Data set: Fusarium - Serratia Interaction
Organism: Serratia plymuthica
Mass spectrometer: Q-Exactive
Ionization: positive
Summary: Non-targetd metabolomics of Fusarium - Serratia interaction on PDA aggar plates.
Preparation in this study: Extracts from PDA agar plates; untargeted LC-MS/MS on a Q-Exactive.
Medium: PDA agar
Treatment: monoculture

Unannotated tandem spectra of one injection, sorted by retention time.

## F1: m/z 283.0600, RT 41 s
98.975 | 20
158.996 | 28
162.991 | 17
176.969 | 22
179.045 | 100
191.045 | 71
193.061 | 15
205.002 | 14
237.051 | 31
265.023 | 12

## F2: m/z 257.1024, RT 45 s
84.960 | 13
136.061 | 3
206.069 | 6
213.122 | 7
216.054 | 13
224.079 | 8
225.085 | 6
234.065 | 25
239.101 | 7
257.100 | 100

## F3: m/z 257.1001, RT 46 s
84.960 | 11
189.043 | 4
206.070 | 8
213.123 | 5
216.055 | 13
224.080 | 6
225.087 | 2
234.065 | 22
239.102 | 5
257.100 | 100

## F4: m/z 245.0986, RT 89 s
83.944 | 1
97.076 | 22
129.018 | 3
157.013 | 4
175.119 | 2
213.087 | 2
213.123 | 2
245.099 | 100

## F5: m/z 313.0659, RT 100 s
194.032 | 36
195.040 | 40
206.032 | 27
209.056 | 100
221.056 | 30
248.900 | 16
267.061 | 19
281.111 | 40
298.042 | 12
313.064 | 99

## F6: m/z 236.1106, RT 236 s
91.054 | 3
119.073 | 20
159.065 | 94
172.113 | 11
181.133 | 5
190.123 | 100
193.134 | 8

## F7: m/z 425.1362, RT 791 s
90.977 | 39
118.888 | 5
164.934 | 5
220.935 | 33
288.921 | 10
419.021 | 7
423.050 | 5
425.135 | 100

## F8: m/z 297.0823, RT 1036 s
186.921 | 9
232.929 | 54
250.939 | 16
266.999 | 20
281.052 | 16
283.030 | 100

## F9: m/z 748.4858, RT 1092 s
124.937 | 8
167.980 | 35
185.990 | 6
301.209 | 8
415.220 | 4
427.222 | 15
449.204 | 7
492.248 | 14
534.829 | 4
748.486 | 100

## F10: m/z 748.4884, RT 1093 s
124.938 | 11
167.980 | 30
185.991 | 7
301.211 | 3
376.943 | 3
427.223 | 13
437.205 | 6
449.207 | 4
492.247 | 5
748.486 | 100

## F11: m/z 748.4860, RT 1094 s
124.938 | 15
167.980 | 31
185.990 | 8
379.665 | 4
427.224 | 8
437.204 | 4
449.200 | 6
492.247 | 12
639.271 | 4
748.486 | 100

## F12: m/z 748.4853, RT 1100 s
124.937 | 13
167.980 | 35
185.991 | 4
236.080 | 4
301.212 | 7
415.222 | 5
427.222 | 6
492.253 | 5
691.722 | 4
748.487 | 100

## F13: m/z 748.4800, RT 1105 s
124.938 | 11
167.980 | 37
185.990 | 7
415.222 | 5
427.222 | 6
449.202 | 5
492.248 | 5
529.233 | 4
537.483 | 4
748.486 | 100

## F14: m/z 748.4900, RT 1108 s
124.938 | 11
167.980 | 32
185.990 | 13
301.212 | 6
427.223 | 12
449.206 | 4
492.250 | 4
537.481 | 4
572.369 | 4
748.486 | 100

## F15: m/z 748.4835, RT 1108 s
124.938 | 15
167.980 | 33
185.991 | 13
301.212 | 7
415.224 | 5
427.222 | 16
449.202 | 5
492.246 | 7
537.484 | 5
748.487 | 100

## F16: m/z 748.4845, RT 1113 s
124.938 | 14
167.980 | 39
185.990 | 6
301.212 | 4
415.224 | 5
427.222 | 16
449.204 | 12
492.244 | 12
537.489 | 5
748.487 | 100

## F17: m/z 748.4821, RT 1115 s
124.938 | 13
167.980 | 34
176.991 | 5
185.990 | 7
369.993 | 5
415.221 | 5
427.219 | 13
449.202 | 6
492.247 | 7
748.485 | 100

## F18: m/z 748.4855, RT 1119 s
124.937 | 14
167.980 | 28
176.992 | 4
415.223 | 13
427.225 | 14
437.128 | 4
437.195 | 6
449.201 | 5
492.248 | 14
748.488 | 100

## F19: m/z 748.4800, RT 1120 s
124.938 | 7
167.980 | 33
185.991 | 8
301.213 | 6
415.219 | 4
427.224 | 12
437.205 | 4
449.206 | 4
492.246 | 13
748.486 | 100

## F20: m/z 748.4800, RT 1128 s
124.937 | 18
167.979 | 31
185.990 | 18
301.211 | 6
427.221 | 8
449.202 | 7
467.749 | 5
492.241 | 15
537.491 | 6
748.486 | 100

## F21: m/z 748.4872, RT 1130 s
124.937 | 16
167.980 | 41
185.989 | 9
415.221 | 6
427.222 | 6
437.201 | 5
479.552 | 5
492.246 | 6
537.487 | 6
748.487 | 100

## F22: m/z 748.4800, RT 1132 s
124.938 | 18
167.980 | 37
185.990 | 7
268.804 | 5
301.211 | 7
427.221 | 10
437.204 | 7
482.185 | 5
622.411 | 5
748.484 | 100

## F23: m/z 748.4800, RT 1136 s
124.937 | 8
167.980 | 30
185.990 | 6
301.212 | 7
415.220 | 7
427.220 | 14
437.205 | 4
492.245 | 6
581.784 | 5
748.487 | 100

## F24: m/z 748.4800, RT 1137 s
124.938 | 7
167.980 | 33
176.992 | 6
185.991 | 7
301.210 | 6
427.221 | 12
449.201 | 6
492.245 | 7
537.482 | 7
748.487 | 100

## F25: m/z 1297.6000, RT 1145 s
216.166 | 2
262.034 | 2
376.413 | 3
467.677 | 2
659.285 | 62
660.291 | 100
661.294 | 62
772.613 | 3
823.635 | 3
1167.792 | 3

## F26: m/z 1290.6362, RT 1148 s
147.116 | 5
275.862 | 5
337.023 | 22
349.785 | 5
393.088 | 6
469.112 | 5
525.177 | 35
581.243 | 65
602.376 | 5
637.306 | 100

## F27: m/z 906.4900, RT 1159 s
86.097 | 3
102.091 | 6
104.107 | 52
146.982 | 5
246.909 | 3
304.137 | 3
305.980 | 100
334.067 | 3
356.142 | 3
906.493 | 12

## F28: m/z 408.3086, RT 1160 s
81.019 | 78
94.026 | 37
136.074 | 12
150.089 | 16
164.105 | 15
178.120 | 17
206.152 | 15
236.162 | 26
250.178 | 100
266.173 | 29

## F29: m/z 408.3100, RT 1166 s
81.019 | 100
94.026 | 46
108.042 | 9
164.104 | 16
178.121 | 19
192.135 | 17
206.152 | 9
236.162 | 24
250.178 | 86
266.173 | 16

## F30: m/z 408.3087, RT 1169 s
81.019 | 100
94.026 | 48
150.089 | 18
164.105 | 19
178.120 | 19
192.136 | 14
206.151 | 15
236.163 | 27
250.178 | 95
266.173 | 15
